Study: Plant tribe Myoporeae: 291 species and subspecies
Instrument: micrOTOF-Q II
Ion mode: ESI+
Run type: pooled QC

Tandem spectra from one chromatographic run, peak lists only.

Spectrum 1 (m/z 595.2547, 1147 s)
177.229  5
595.251  100

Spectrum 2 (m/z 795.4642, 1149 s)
109.101  4
131.080  5
137.095  5
161.127  9
177.116  4
179.144  6
231.165  5
259.201  6
267.211  10
268.204  6
285.217  12
303.231  100
303.308  12
304.234  15
321.229  9
336.179  5
353.204  5
353.247  4
371.221  36
372.213  8
389.219  7
475.206  6
475.301  5
673.441  8

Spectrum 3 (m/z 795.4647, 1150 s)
123.112  4
133.098  3
159.112  4
161.139  5
187.150  4
199.155  3
201.161  4
225.154  5
259.205  7
267.208  8
270.881  4
285.223  14
303.230  100
304.233  23
321.238  6
322.250  5
326.237  4
353.214  6
371.228  20
372.241  4
475.232  7
494.277  3
673.472  5
778.330  3

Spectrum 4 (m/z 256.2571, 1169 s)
71.086  15
74.059  13
83.083  14
88.075  100
102.089  70
111.080  10
116.107  20

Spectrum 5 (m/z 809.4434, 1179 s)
105.066  5
109.112  7
133.095  5
135.113  6
151.111  7
175.160  5
180.105  5
187.151  6
267.207  5
283.208  5
285.222  15
303.230  100
304.233  16
341.231  5
385.244  5
791.542  4

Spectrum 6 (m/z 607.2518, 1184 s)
285.222  6
351.901  5
547.226  18
548.231  11
607.249  100

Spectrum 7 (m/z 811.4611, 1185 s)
107.122  4
109.072  3
111.077  4
151.102  4
161.135  4
175.184  3
267.208  11
267.253  5
268.222  4
275.224  3
285.220  14
303.228  100
304.236  28
491.232  3
509.285  5
527.057  4
811.466  3

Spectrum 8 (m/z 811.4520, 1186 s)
109.099  4
123.116  4
125.095  4
173.144  4
187.157  3
199.148  5
241.215  4
259.190  4
261.027  4
267.211  6
268.213  4
285.218  18
303.230  100
304.237  26
309.089  4
405.205  3

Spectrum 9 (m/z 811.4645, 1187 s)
93.073  3
121.110  3
123.107  5
137.137  4
154.149  3
159.112  5
175.151  3
203.182  3
215.143  4
243.210  4
267.216  9
285.219  13
286.222  4
303.229  100
304.232  27
305.230  4
586.392  3

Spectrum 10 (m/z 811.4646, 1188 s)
109.100  3
121.106  4
133.101  7
151.113  3
185.134  3
191.189  4
194.192  3
257.229  3
267.204  10
268.217  5
285.221  11
303.230  100
304.239  16
305.221  4
305.258  4
509.247  4

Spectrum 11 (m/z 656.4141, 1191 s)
81.069  5
93.068  5
95.086  5
96.076  5
109.100  6
123.112  5
133.100  13
134.123  4
135.115  8
145.099  6
147.147  5
151.077  5
161.132  7
173.127  7
177.090  9
179.140  4
187.153  11
191.102  7
215.141  18
227.177  7
233.154  79
234.154  19
257.229  6
259.198  6
267.219  6
285.230  10
301.211  7
303.230  100
303.323  8
304.231  20
407.255  21
408.243  7
486.767  5
518.370  5
535.370  6
603.438  5

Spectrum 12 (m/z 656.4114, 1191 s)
81.069  9
95.083  4
105.067  4
108.083  4
109.100  15
114.096  5
119.087  5
139.070  5
145.099  7
147.116  12
149.133  5
151.074  5
163.076  7
165.091  5
173.130  5
177.095  12
187.140  6
187.175  5
190.168  4
191.102  8
215.142  33
233.152  79
234.156  15
267.210  7
273.231  5
285.222  18
286.222  6
301.218  7
303.230  100
304.234  26
305.232  5
407.241  15
408.242  10
408.290  9
517.362  5
538.095  6

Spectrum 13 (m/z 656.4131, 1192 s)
95.087  8
125.102  4
133.097  6
135.113  6
151.073  10
161.131  4
165.081  4
173.087  7
177.091  9
178.124  5
187.145  10
189.167  7
190.161  4
191.100  5
215.143  27
216.145  4
233.149  74
234.155  9
242.228  6
267.213  8
275.273  5
285.219  19
286.211  7
301.209  4
303.229  100
304.237  31
407.249  18
408.277  9
585.472  4
603.457  6

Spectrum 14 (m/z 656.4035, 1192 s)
81.070  8
95.082  9
109.101  20
120.088  6
121.101  7
123.114  10
133.102  13
145.101  9
159.074  6
165.145  6
177.096  9
187.144  10
189.165  14
191.104  6
192.175  6
201.174  8
205.161  6
215.143  36
233.155  66
234.161  12
257.226  7
267.208  12
271.251  8
274.803  8
275.226  11
285.216  13
303.231  100
304.230  35
407.238  27
408.241  11
409.440  6
517.361  6
603.424  7

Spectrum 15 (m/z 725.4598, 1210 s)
81.069  6
131.085  11
133.099  12
161.138  8
257.223  8
265.193  6
267.212  11
283.209  10
284.197  6
285.225  14
301.221  19
302.226  7
303.228  100
303.287  16
304.237  25

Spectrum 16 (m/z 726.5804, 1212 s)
169.094  7
257.216  10
267.214  9
279.217  6
283.204  10
301.210  28
302.228  6
303.228  43
304.235  11
319.227  6
623.426  5
726.572  100

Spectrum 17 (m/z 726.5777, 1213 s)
204.138  5
283.197  7
285.221  5
291.170  5
301.216  9
303.230  25
304.245  7
319.227  4
726.573  100

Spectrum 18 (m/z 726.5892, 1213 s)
135.110  4
199.135  4
265.190  5
273.244  4
275.269  4
284.243  4
301.215  7
303.231  31
304.233  11
319.220  6
452.326  4
497.760  4
717.558  5
726.579  100

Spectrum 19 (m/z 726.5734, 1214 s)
179.146  4
241.221  4
285.206  5
301.212  6
303.225  17
319.221  5
726.577  100

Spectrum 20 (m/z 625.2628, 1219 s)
243.166  2
303.230  2
509.186  2
521.231  2
538.265  4
538.315  6
539.245  3
565.236  3
566.234  3
581.270  4
607.247  3
608.251  3
625.261  100

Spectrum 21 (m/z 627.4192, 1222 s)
81.068  7
121.101  6
127.117  7
145.102  6
161.134  15
203.170  19
221.113  17
227.175  7
267.212  11
271.165  7
285.216  11
303.225  31
304.235  8
305.179  6
321.245  10
538.248  15
539.250  10
565.240  14
567.258  6
568.314  7
581.269  10
582.262  9
609.241  6
609.355  6
625.262  100

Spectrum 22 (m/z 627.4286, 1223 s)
81.074  12
107.083  9
135.116  14
149.150  10
159.112  8
161.132  11
165.050  8
221.117  25
227.173  8
257.221  8
267.211  8
267.323  7
271.166  15
285.215  19
288.228  7
289.178  19
301.215  8
303.234  55
304.244  25
321.235  11
376.244  8
448.232  8
538.268  11
539.253  10
565.257  8
566.238  7
567.245  12
608.252  7
625.257  100

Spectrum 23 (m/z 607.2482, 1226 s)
325.113  3
547.218  4
607.251  100

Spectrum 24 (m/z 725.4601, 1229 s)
81.069  7
123.115  7
135.114  7
145.096  5
153.130  5
159.111  4
161.131  6
175.145  8
179.124  5
227.177  5
241.198  5
257.228  5
267.214  14
275.233  4
285.219  17
286.216  4
286.275  7
301.215  24
302.221  6
303.230  100
304.235  18
305.235  4

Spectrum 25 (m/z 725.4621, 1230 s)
81.070  5
109.063  3
119.085  3
123.077  4
123.118  4
133.099  3
135.117  5
145.098  5
147.112  4
161.126  5
173.129  3
179.155  3
207.137  3
219.157  3
241.196  6
257.237  7
259.206  4
267.209  7
268.214  4
273.230  3
275.237  4
285.220  19
286.220  3
301.217  20
302.218  5
303.229  100
304.236  27
319.220  6

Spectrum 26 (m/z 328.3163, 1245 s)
62.059  100
63.061  5
67.052  6
71.086  27
81.072  6
82.073  4
83.084  8
85.100  25
95.085  21
109.102  7
123.116  6
128.155  4
141.164  4
310.311  27
311.297  25
312.288  6

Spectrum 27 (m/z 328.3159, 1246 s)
62.060  100
67.054  7
69.067  6
71.084  43
72.103  4
81.072  16
83.082  7
85.101  22
93.071  4
95.086  27
97.100  11
109.101  11
111.118  5
123.115  6
133.106  4
310.308  28
310.380  7
311.294  25
312.330  6

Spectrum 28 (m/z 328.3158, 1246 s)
62.061  100
63.061  8
67.054  10
69.069  6
71.084  53
72.088  5
81.069  11
83.085  13
85.101  36
86.104  5
95.085  31
97.100  9
99.117  4
109.101  10
123.120  4
141.145  3
310.302  24
311.294  24
312.295  9

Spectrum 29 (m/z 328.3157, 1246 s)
62.060  100
63.059  5
67.054  9
71.084  34
81.067  13
83.085  6
85.100  24
95.084  16
97.101  6
109.104  5
310.311  24
311.298  21
328.320  3

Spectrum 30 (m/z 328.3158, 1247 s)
62.060  100
67.055  12
69.067  9
71.084  28
72.087  4
81.069  16
83.084  15
85.102  18
86.105  3
95.087  19
97.100  10
99.114  8
109.101  13
111.118  5
123.114  5
310.309  35
311.297  26
312.295  15

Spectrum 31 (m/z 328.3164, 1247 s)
62.059  100
67.056  5
69.069  7
71.084  29
72.087  3
81.068  13
83.084  8
85.101  29
86.103  3
95.086  19
97.100  9
99.118  6
109.101  8
123.118  4
310.308  20
311.297  27
312.308  5

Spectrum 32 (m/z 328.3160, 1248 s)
62.060  100
63.064  4
67.053  7
69.069  10
71.085  37
72.090  3
81.070  13
83.085  5
85.100  29
95.085  24
97.102  5
99.116  4
109.102  12
111.114  4
113.131  3
123.118  5
310.312  28
311.292  27
312.302  9

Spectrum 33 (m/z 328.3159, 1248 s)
62.060  100
67.053  5
68.059  3
69.070  5
71.085  36
72.090  6
81.071  14
83.085  15
85.100  36
86.103  4
95.086  23
97.102  6
99.120  3
109.101  11
110.102  3
123.115  6
310.309  33
311.295  25
312.299  7
328.315  3

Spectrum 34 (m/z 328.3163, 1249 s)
62.061  100
63.061  3
67.056  10
69.069  8
71.086  40
81.069  16
83.086  17
85.101  26
95.086  22
97.101  9
98.106  5
109.100  13
110.099  5
111.115  3
123.118  5
310.308  32
311.293  36
312.297  5
313.293  4

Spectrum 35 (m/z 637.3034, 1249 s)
255.099  5
283.128  5
299.222  4
337.058  7
525.188  9
526.195  5
581.241  98
581.394  7
582.242  23
582.326  10
583.249  5
637.305  100

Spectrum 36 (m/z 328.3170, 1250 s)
62.060  100
63.063  3
67.054  10
69.069  17
71.085  30
81.070  15
83.085  10
85.100  43
86.104  4
95.086  19
97.101  12
98.100  5
99.116  4
109.102  13
111.119  5
123.115  5
137.131  3
183.188  3
310.311  32
311.294  27
311.382  4
312.298  7

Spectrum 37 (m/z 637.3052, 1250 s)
131.094  3
337.020  3
337.089  3
393.091  5
525.169  5
563.668  3
581.241  69
582.241  26
583.225  7
603.436  4
637.302  100

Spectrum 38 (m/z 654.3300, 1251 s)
149.128  4
328.323  11
449.273  5
581.239  20
582.251  6
637.302  100
637.494  5
638.305  48
639.293  10

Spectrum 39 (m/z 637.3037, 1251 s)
123.121  3
393.096  4
525.181  7
581.242  92
581.475  3
582.245  24
583.238  4
583.317  3
633.844  3
637.305  100

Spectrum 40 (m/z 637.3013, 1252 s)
189.161  4
393.080  7
394.082  3
525.183  9
581.239  80
582.235  22
637.298  100
